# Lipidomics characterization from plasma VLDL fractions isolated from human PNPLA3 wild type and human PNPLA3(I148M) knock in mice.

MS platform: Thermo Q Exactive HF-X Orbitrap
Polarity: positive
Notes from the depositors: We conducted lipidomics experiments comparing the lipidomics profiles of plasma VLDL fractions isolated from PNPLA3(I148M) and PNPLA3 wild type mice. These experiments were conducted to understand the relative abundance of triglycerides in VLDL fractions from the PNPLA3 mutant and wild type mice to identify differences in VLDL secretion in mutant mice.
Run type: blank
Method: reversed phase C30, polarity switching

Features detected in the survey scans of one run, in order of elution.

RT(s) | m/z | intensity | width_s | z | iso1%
872 | 526.501 | 2.0e5 | 9 | - | -
872 | 260.135 | 1.8e5 | 23 | - | -
872 | 480.460 | 1.8e5 | 10 | - | -
872 | 461.446 | 1.7e5 | 10 | - | -
872 | 309.130 | 1.7e5 | 18 | - | -
873 | 1007.943 | 4.6e5 | 9 | 1 | 72
873 | 475.462 | 3.8e5 | 76 | - | -
873 | 1022.958 | 3.5e5 | 10 | - | -
873 | 1048.974 | 2.6e5 | 7 | - | -
873 | 329.029 | 2.1e5 | 65 | - | -
873 | 306.031 | 2.0e5 | 6 | - | -
873 | 256.087 | 1.9e5 | 37 | - | -
873 | 204.117 | 1.8e5 | 39 | - | -
873 | 265.202 | 1.7e5 | 17 | - | -
873 | 240.972 | 1.4e5 | 3 | - | -
874 | 961.891 | 4.7e5 | 8 | - | -
874 | 664.643 | 1.8e5 | 21 | - | -
875 | 294.227 | 1.8e5 | 31 | - | -
875 | 593.566 | 1.8e5 | 7 | - | -
875 | 297.167 | 1.7e5 | 17 | - | -
875 | 307.031 | 1.7e5 | 93 | - | -
875 | 291.253 | 1.6e5 | 8 | - | -
875 | 323.182 | 1.6e5 | 11 | - | -
875 | 248.135 | 1.4e5 | 19 | - | -
875 | 205.075 | 1.7e5 | 11 | - | -
876 | 239.080 | 2.1e5 | 24 | - | -
877 | 338.108 | 2.7e5 | 153 | - | -
877 | 226.130 | 2.0e5 | 39 | - | -
877 | 207.085 | 1.6e5 | 7 | - | -
877 | 230.175 | 1.4e5 | 6 | - | -
878 | 719.650 | 1.9e5 | 16 | - | -
878 | 265.239 | 1.5e5 | 6 | - | -
879 | 761.673 | 1.9e5 | 7 | - | -
879 | 343.224 | 1.7e5 | 7 | - | -
879 | 279.158 | 1.4e5 | 20 | - | -
879 | 323.146 | 1.3e5 | 9 | - | -
880 | 226.012 | 3.7e5 | 4 | - | -
880 | 252.145 | 1.8e5 | 59 | - | -
881 | 289.162 | 1.7e5 | 7 | - | -
881 | 203.139 | 1.7e5 | 56 | - | -
881 | 283.213 | 1.3e5 | 9 | - | -
882 | 759.674 | 2.1e5 | 33 | - | -
882 | 432.280 | 1.9e5 | 29 | - | -
882 | 313.162 | 1.9e5 | 56 | - | -
882 | 429.319 | 1.6e5 | 9 | - | -
882 | 740.701 | 1.5e5 | 8 | - | -
882 | 277.069 | 1.5e5 | 8 | - | -
882 | 294.228 | 1.4e5 | 9 | - | -
882 | 221.176 | 1.4e5 | 8 | - | -
883 | 425.366 | 2.3e5 | 261 | - | -
883 | 565.480 | 1.9e5 | 14 | - | -
883 | 740.579 | 1.9e5 | 10 | - | -
883 | 724.517 | 1.9e5 | 5 | - | -
883 | 747.566 | 1.8e5 | 99 | - | -
883 | 302.305 | 1.7e5 | 36 | - | -
883 | 240.153 | 1.4e5 | 8 | - | -
883 | 546.285 | 1.4e5 | 9 | - | -
883 | 578.516 | 1.3e5 | 7 | - | -
883 | 542.427 | 1.9e5 | 31 | - | -
883 | 540.517 | 1.9e5 | 14 | - | -
883 | 634.633 | 1.5e5 | 9 | - | -
883 | 313.117 | 1.4e5 | 13 | - | -
883 | 297.203 | 1.2e5 | 9 | - | -
884 | 327.177 | 1.8e5 | 40 | - | -
884 | 257.161 | 1.8e5 | 7 | - | -
884 | 231.135 | 1.7e5 | 25 | - | -
884 | 523.510 | 1.6e5 | 19 | - | -
884 | 231.159 | 1.6e5 | 9 | - | -
884 | 801.494 | 1.5e5 | 10 | - | -
884 | 205.075 | 1.5e5 | 11 | - | -
884 | 295.249 | 1.3e5 | 4 | - | -
885 | 257.136 | 2.0e5 | 70 | - | -
885 | 567.492 | 2.0e5 | 49 | - | -
885 | 244.140 | 1.8e5 | 35 | - | -
885 | 385.292 | 1.8e5 | 42 | - | -
885 | 727.671 | 1.4e5 | 10 | - | -
885 | 706.594 | 1.3e5 | 7 | - | -
885 | 203.150 | 1.3e5 | 9 | - | -
886 | 560.525 | 4.3e5 | 13 | - | -
886 | 595.523 | 3.0e5 | 195 | - | -
886 | 457.277 | 2.5e5 | 248 | - | -
886 | 293.270 | 1.4e5 | 15 | - | -
886 | 331.209 | 1.2e5 | 7 | - | -
888 | 625.577 | 2.4e5 | 11 | - | -
888 | 681.594 | 1.8e5 | 13 | - | -
889 | 393.338 | 2.6e5 | 20 | - | -
889 | 211.092 | 1.9e5 | 11 | - | -
889 | 541.947 | 1.5e5 | 6 | - | -
891 | 291.254 | 1.8e5 | 10 | - | -
891 | 453.398 | 1.6e5 | 22 | - | -
891 | 227.100 | 1.7e5 | 9 | - | -
891 | 405.125 | 1.7e5 | 14 | - | -
891 | 289.162 | 1.6e5 | 17 | - | -
892 | 315.122 | 1.6e5 | 15 | - | -
893 | 343.224 | 1.3e5 | 5 | - | -
894 | 275.123 | 2.2e5 | 15 | - | -
894 | 267.157 | 2.0e5 | 7 | - | -
894 | 623.555 | 2.0e5 | 7 | - | -
894 | 455.377 | 1.9e5 | 41 | - | -
894 | 478.481 | 1.9e5 | 18 | - | -
894 | 593.567 | 1.6e5 | 21 | - | -
894 | 496.385 | 1.6e5 | 40 | - | -
894 | 360.323 | 1.2e5 | 11 | - | -
895 | 268.176 | 2.3e5 | 249 | - | -
895 | 339.177 | 2.2e5 | 318 | - | -
895 | 240.145 | 1.9e5 | 30 | - | -
895 | 751.633 | 1.9e5 | 12 | - | -
895 | 648.630 | 1.8e5 | 13 | - | -
895 | 281.172 | 1.4e5 | 11 | - | -
896 | 237.134 | 2.3e5 | 92 | - | -
896 | 366.139 | 1.9e5 | 77 | - | -
896 | 504.497 | 1.6e5 | 32 | - | -
896 | 731.687 | 1.6e5 | 27 | - | -
896 | 233.153 | 1.6e5 | 9 | - | -
896 | 340.332 | 1.4e5 | 16 | - | -
896 | 255.218 | 1.4e5 | 11 | - | -
896 | 245.172 | 1.3e5 | 7 | - | -
896 | 214.180 | 1.3e5 | 5 | - | -
897 | 748.521 | 2.1e5 | 5 | - | -
897 | 277.069 | 1.7e5 | 17 | - | -
897 | 308.243 | 1.7e5 | 51 | - | -
897 | 724.516 | 1.5e5 | 17 | - | -
897 | 295.213 | 1.5e5 | 11 | - | -
897 | 519.525 | 1.4e5 | 24 | - | -
897 | 814.714 | 1.4e5 | 11 | - | -
898 | 744.554 | 3.4e5 | 17 | - | -
898 | 532.530 | 3.0e5 | 31 | - | -
898 | 559.556 | 1.8e5 | 37 | - | -
898 | 307.249 | 1.8e5 | 22 | - | -
898 | 747.566 | 1.6e5 | 12 | - | -
898 | 225.196 | 1.2e5 | 9 | - | -
898 | 313.117 | 1.9e5 | 12 | - | -
898 | 604.547 | 1.8e5 | 18 | - | -
898 | 257.172 | 1.8e5 | 15 | - | -
898 | 495.479 | 1.5e5 | 10 | - | -
899 | 295.249 | 1.6e5 | 9 | - | -
899 | 689.524 | 1.3e5 | 9 | - | -
900 | 356.285 | 2.2e5 | 111 | - | -
900 | 313.198 | 1.9e5 | 162 | - | -
900 | 297.167 | 1.9e5 | 35 | - | -
900 | 265.166 | 1.8e5 | 86 | - | -
900 | 323.182 | 1.7e5 | 9 | - | -
900 | 725.688 | 1.5e5 | 15 | - | -
900 | 432.280 | 1.4e5 | 11 | - | -
900 | 545.541 | 1.3e5 | 13 | - | -
901 | 785.233 | 2.7e5 | 6 | - | -
901 | 351.330 | 2.0e5 | 55 | - | -
902 | 385.292 | 2.1e5 | 39 | - | -
902 | 311.183 | 2.0e5 | 53 | - | -
902 | 269.161 | 1.9e5 | 27 | - | -
902 | 266.147 | 1.5e5 | 13 | - | -
902 | 309.130 | 1.5e5 | 19 | - | -
902 | 209.165 | 1.4e5 | 11 | - | -
902 | 339.052 | 1.4e5 | 4 | - | -
902 | 231.159 | 1.4e5 | 21 | - | -
902 | 313.996 | 1.4e5 | 7 | - | -
902 | 519.489 | 1.3e5 | 5 | - | -
902 | 252.909 | 1.2e5 | 7 | - | -
903 | 274.201 | 2.0e5 | 85 | - | -
903 | 405.125 | 1.4e5 | 7 | - | -
903 | 293.172 | 1.4e5 | 23 | - | -
904 | 696.650 | 1.9e5 | 8 | - | -
905 | 356.909 | 1.2e5 | 6 | - | -
905 | 256.191 | 1.6e5 | 10 | - | -
905 | 747.566 | 1.6e5 | 21 | - | -
905 | 430.364 | 1.2e5 | 8 | - | -
906 | 207.085 | 2.3e5 | 110 | - | -
906 | 554.533 | 2.0e5 | 28 | - | -
906 | 523.510 | 1.9e5 | 6 | - | -
906 | 343.154 | 1.7e5 | 11 | - | -
906 | 216.159 | 1.3e5 | 11 | - | -
907 | 453.398 | 1.7e5 | 33 | - | -
907 | 338.217 | 1.6e5 | 19 | - | -
907 | 255.145 | 1.5e5 | 14 | - | -
907 | 982.862 | 1.4e5 | 5 | - | -
908 | 648.630 | 2.1e5 | 12 | - | -
908 | 542.427 | 1.9e5 | 25 | - | -
908 | 289.162 | 1.8e5 | 10 | - | -
908 | 265.091 | 1.6e5 | 36 | - | -
908 | 323.219 | 1.2e5 | 7 | - | -
909 | 585.477 | 2.5e5 | 63 | - | -
909 | 313.162 | 2.1e5 | 39 | - | -
909 | 452.358 | 1.9e5 | 24 | - | -
909 | 343.224 | 1.7e5 | 19 | - | -
909 | 545.541 | 1.4e5 | 23 | - | -
910 | 240.145 | 2.0e5 | 32 | - | -
910 | 256.154 | 1.7e5 | 18 | - | -
910 | 275.277 | 1.7e5 | 10 | - | -
911 | 202.138 | 2.0e5 | 117 | - | -
911 | 243.019 | 1.6e5 | 11 | - | -
911 | 254.161 | 1.6e5 | 4 | - | -
911 | 307.031 | 1.5e5 | 25 | - | -
911 | 283.188 | 1.4e5 | 7 | - | -
911 | 263.187 | 1.4e5 | 12 | - | -
911 | 208.133 | 1.3e5 | 6 | - | -
911 | 213.171 | 1.2e5 | 8 | - | -
912 | 241.069 | 2.1e5 | 10 | - | -
912 | 384.347 | 1.9e5 | 141 | - | -
912 | 302.233 | 1.8e5 | 12 | - | -
912 | 323.182 | 1.7e5 | 26 | - | -
912 | 407.335 | 1.5e5 | 10 | - | -
912 | 291.254 | 1.4e5 | 9 | - | -
913 | 226.099 | 1.7e5 | 14 | - | -
913 | 229.105 | 1.7e5 | 17 | - | -
913 | 309.130 | 1.5e5 | 9 | - | -
913 | 248.187 | 1.4e5 | 9 | - | -
913 | 210.160 | 1.8e5 | 47 | - | -
913 | 685.204 | 1.6e5 | 12 | - | -
913 | 437.193 | 1.5e5 | 26 | - | -
913 | 345.047 | 1.4e5 | 7 | - | -
913 | 255.218 | 1.4e5 | 16 | - | -
913 | 834.616 | 1.4e5 | 13 | - | -
913 | 293.270 | 1.3e5 | 6 | - | -
914 | 751.633 | 2.1e5 | 22 | - | -
914 | 270.243 | 1.9e5 | 43 | - | -
914 | 248.135 | 1.9e5 | 64 | - | -
914 | 743.677 | 1.5e5 | 18 | - | -
914 | 225.196 | 1.4e5 | 7 | - | -
914 | 246.243 | 1.4e5 | 11 | - | -
914 | 295.249 | 1.3e5 | 11 | - | -
915 | 279.157 | 1.4e5 | 6 | - | -
916 | 287.146 | 1.9e5 | 45 | - | -
916 | 265.202 | 1.8e5 | 27 | - | -
916 | 218.108 | 1.8e5 | 9 | - | -
916 | 504.497 | 1.6e5 | 7 | - | -
916 | 211.092 | 1.6e5 | 7 | - | -
916 | 214.180 | 1.4e5 | 11 | - | -
916 | 590.607 | 1.4e5 | 10 | - | -
917 | 281.172 | 1.5e5 | 4 | - | -
917 | 633.576 | 1.5e5 | 22 | - | -
917 | 315.122 | 1.5e5 | 18 | - | -
917 | 707.492 | 1.4e5 | 6 | - | -
918 | 265.239 | 1.9e5 | 6 | - | -
918 | 311.256 | 1.7e5 | 79 | - | -
918 | 452.358 | 1.5e5 | 4 | - | -
918 | 706.593 | 1.5e5 | 18 | - | -
918 | 681.594 | 1.4e5 | 7 | - | -
918 | 512.301 | 1.4e5 | 8 | - | -
918 | 231.135 | 1.3e5 | 7 | - | -
918 | 551.542 | 1.2e5 | 4 | - | -
919 | 221.176 | 2.3e5 | 46 | - | -
919 | 1003.842 | 2.0e5 | 12 | - | -
919 | 736.641 | 1.9e5 | 62 | - | -
919 | 294.939 | 1.9e5 | 20 | - | -
919 | 283.213 | 1.8e5 | 45 | - | -
919 | 307.249 | 1.7e5 | 27 | - | -
919 | 313.996 | 1.6e5 | 8 | - | -
919 | 523.510 | 1.6e5 | 8 | - | -
919 | 254.161 | 1.5e5 | 7 | - | -
919 | 596.580 | 1.4e5 | 27 | - | -
920 | 226.130 | 1.6e5 | 15 | - | -
921 | 268.102 | 1.4e5 | 7 | - | -
921 | 255.145 | 1.3e5 | 9 | - | -
921 | 266.147 | 1.2e5 | 14 | - | -
922 | 1220.345 | 2.1e5 | 4 | - | -
922 | 309.203 | 1.9e5 | 21 | - | -
922 | 432.280 | 1.7e5 | 31 | - | -
922 | 244.140 | 1.7e5 | 17 | - | -
923 | 1221.347 | 2.6e5 | 5 | 1 | 99
923 | 740.579 | 2.2e5 | 43 | - | -
923 | 302.305 | 1.6e5 | 11 | - | -
924 | 1012.910 | 2.4e5 | 5 | - | -
924 | 257.172 | 1.8e5 | 20 | - | -
924 | 267.157 | 1.6e5 | 16 | - | -
924 | 263.186 | 1.6e5 | 11 | - | -
924 | 216.146 | 1.3e5 | 27 | - | -
925 | 546.285 | 1.6e5 | 11 | - | -
925 | 593.566 | 1.4e5 | 19 | - | -
926 | 323.145 | 1.6e5 | 24 | - | -
926 | 216.159 | 1.4e5 | 12 | - | -
927 | 251.125 | 1.6e5 | 18 | - | -
927 | 660.609 | 1.5e5 | 7 | - | -
927 | 875.757 | 1.2e5 | 5 | - | -
927 | 248.124 | 2.0e5 | 85 | - | -
927 | 255.075 | 1.8e5 | 32 | - | -
927 | 209.165 | 1.5e5 | 16 | - | -
927 | 341.157 | 1.5e5 | 17 | - | -
928 | 337.234 | 2.1e5 | 71 | - | -
928 | 343.154 | 1.8e5 | 25 | - | -
928 | 747.524 | 1.8e5 | 39 | - | -
928 | 578.516 | 1.6e5 | 6 | - | -
928 | 246.243 | 1.4e5 | 11 | - | -
929 | 231.135 | 1.7e5 | 13 | - | -
929 | 265.202 | 1.6e5 | 5 | - | -
929 | 748.521 | 1.5e5 | 12 | - | -
929 | 235.191 | 1.4e5 | 9 | - | -
930 | 420.332 | 1.7e5 | 23 | - | -
931 | 319.173 | 2.5e5 | 154 | - | -
931 | 740.700 | 1.7e5 | 44 | - | -
931 | 302.233 | 1.6e5 | 40 | - | -
931 | 390.298 | 1.5e5 | 8 | - | -
931 | 255.218 | 1.4e5 | 17 | - | -
931 | 340.332 | 1.3e5 | 15 | - | -
931 | 372.280 | 1.3e5 | 11 | - | -
932 | 327.177 | 2.4e5 | 46 | - | -
932 | 521.454 | 2.4e5 | 16 | - | -
932 | 601.472 | 1.9e5 | 37 | - | -
932 | 203.150 | 1.9e5 | 11 | - | -
932 | 293.172 | 1.8e5 | 27 | - | -
932 | 673.529 | 1.6e5 | 7 | - | -
933 | 409.198 | 1.7e5 | 22 | - | -
933 | 297.167 | 1.7e5 | 18 | - | -
933 | 343.224 | 1.5e5 | 11 | - | -
934 | 257.161 | 1.9e5 | 98 | - | -
934 | 309.228 | 1.8e5 | 60 | - | -
934 | 211.144 | 1.4e5 | 16 | - | -
934 | 204.117 | 1.9e5 | 32 | - | -
934 | 719.650 | 1.9e5 | 43 | - | -
934 | 224.838 | 1.7e5 | 69 | - | -
934 | 338.218 | 1.5e5 | 7 | - | -
934 | 621.597 | 1.4e5 | 5 | - | -
935 | 746.677 | 2.7e5 | 65 | - | -
935 | 437.193 | 1.8e5 | 18 | - | -
935 | 267.157 | 1.7e5 | 23 | - | -
935 | 302.305 | 1.7e5 | 14 | - | -
935 | 240.153 | 1.5e5 | 11 | - | -
935 | 218.108 | 1.5e5 | 8 | - | -
935 | 258.156 | 1.5e5 | 11 | - | -
935 | 292.014 | 1.4e5 | 6 | - | -
935 | 294.228 | 1.4e5 | 18 | - | -
935 | 365.192 | 1.4e5 | 15 | - | -
935 | 834.616 | 1.2e5 | 9 | - | -
936 | 1033.889 | 3.8e5 | 16 | - | -
936 | 428.389 | 2.0e5 | 18 | - | -
936 | 252.181 | 2.0e5 | 119 | - | -
936 | 226.130 | 1.8e5 | 17 | - | -
936 | 277.069 | 1.6e5 | 38 | - | -
936 | 991.938 | 1.5e5 | 5 | - | -
937 | 452.358 | 1.9e5 | 23 | - | -
937 | 1028.928 | 1.9e5 | 15 | - | -
937 | 224.150 | 1.4e5 | 11 | - | -
937 | 476.307 | 1.3e5 | 10 | - | -
938 | 561.518 | 1.4e5 | 4 | - | -
939 | 1034.892 | 2.5e5 | 13 | - | -
939 | 567.492 | 1.5e5 | 8 | - | -
939 | 725.688 | 1.4e5 | 19 | - | -
939 | 248.187 | 1.3e5 | 4 | - | -
940 | 521.486 | 1.8e5 | 18 | - | -
940 | 291.253 | 1.6e5 | 14 | - | -
940 | 547.521 | 1.3e5 | 5 | - | -
941 | 289.162 | 2.0e5 | 46 | - | -
941 | 309.131 | 1.9e5 | 17 | - | -
941 | 551.542 | 1.6e5 | 22 | - | -
941 | 293.196 | 1.3e5 | 4 | - | -
941 | 562.499 | 1.2e5 | 4 | - | -
941 | 265.202 | 1.6e5 | 10 | - | -
941 | 240.153 | 1.3e5 | 6 | - | -
941 | 534.468 | 1.3e5 | 25 | - | -
942 | 760.579 | 1.9e5 | 20 | - | -
942 | 313.117 | 1.8e5 | 15 | - | -
943 | 325.198 | 2.0e5 | 80 | - | -
943 | 260.135 | 2.0e5 | 86 | - | -
943 | 801.494 | 1.5e5 | 13 | - | -
943 | 512.301 | 1.4e5 | 7 | - | -
943 | 268.102 | 1.3e5 | 4 | - | -
944 | 268.140 | 2.1e5 | 92 | - | -
944 | 280.176 | 1.8e5 | 49 | - | -
944 | 747.566 | 1.5e5 | 7 | - | -
945 | 1003.842 | 1.9e5 | 31 | - | -
945 | 307.031 | 1.8e5 | 14 | - | -
945 | 329.029 | 1.5e5 | 24 | - | -
945 | 546.285 | 1.3e5 | 6 | - | -
946 | 294.228 | 1.7e5 | 11 | - | -
946 | 707.492 | 1.5e5 | 11 | - | -
946 | 313.162 | 1.5e5 | 9 | - | -
947 | 210.160 | 2.1e5 | 26 | - | -
947 | 226.099 | 1.9e5 | 42 | - | -
947 | 546.545 | 1.9e5 | 22 | - | -
947 | 323.182 | 1.8e5 | 10 | - | -
947 | 420.332 | 1.7e5 | 36 | - | -
947 | 209.165 | 1.5e5 | 10 | - | -
947 | 1021.831 | 1.4e5 | 11 | - | -
947 | 282.117 | 1.3e5 | 5 | - | -
947 | 381.149 | 1.3e5 | 8 | - | -
947 | 229.104 | 1.3e5 | 5 | - | -
948 | 621.629 | 4.2e5 | 9 | 1 | 48
948 | 643.610 | 3.7e5 | 11 | - | -
948 | 730.659 | 2.6e5 | 7 | - | -
948 | 770.690 | 2.2e5 | 76 | - | -
948 | 743.678 | 1.9e5 | 11 | - | -
948 | 785.687 | 1.5e5 | 14 | - | -
948 | 222.135 | 1.3e5 | 6 | - | -
948 | 541.451 | 1.8e5 | 34 | - | -
948 | 685.204 | 1.7e5 | 9 | - | -
948 | 689.524 | 1.4e5 | 17 | - | -
948 | 233.154 | 1.2e5 | 8 | - | -
949 | 632.581 | 3.3e5 | 23 | - | -
949 | 659.629 | 2.5e5 | 10 | - | -
949 | 257.172 | 1.9e5 | 28 | - | -
949 | 323.145 | 1.7e5 | 25 | - | -
949 | 343.224 | 1.7e5 | 14 | - | -
949 | 339.051 | 1.5e5 | 14 | - | -
949 | 283.213 | 1.4e5 | 17 | - | -
949 | 343.245 | 1.3e5 | 7 | - | -
950 | 706.594 | 1.8e5 | 32 | - | -
950 | 981.859 | 1.7e5 | 19 | - | -
950 | 265.202 | 1.7e5 | 6 | - | -
950 | 814.715 | 1.6e5 | 6 | - | -
950 | 242.035 | 1.5e5 | 13 | - | -
950 | 254.161 | 1.3e5 | 6 | - | -
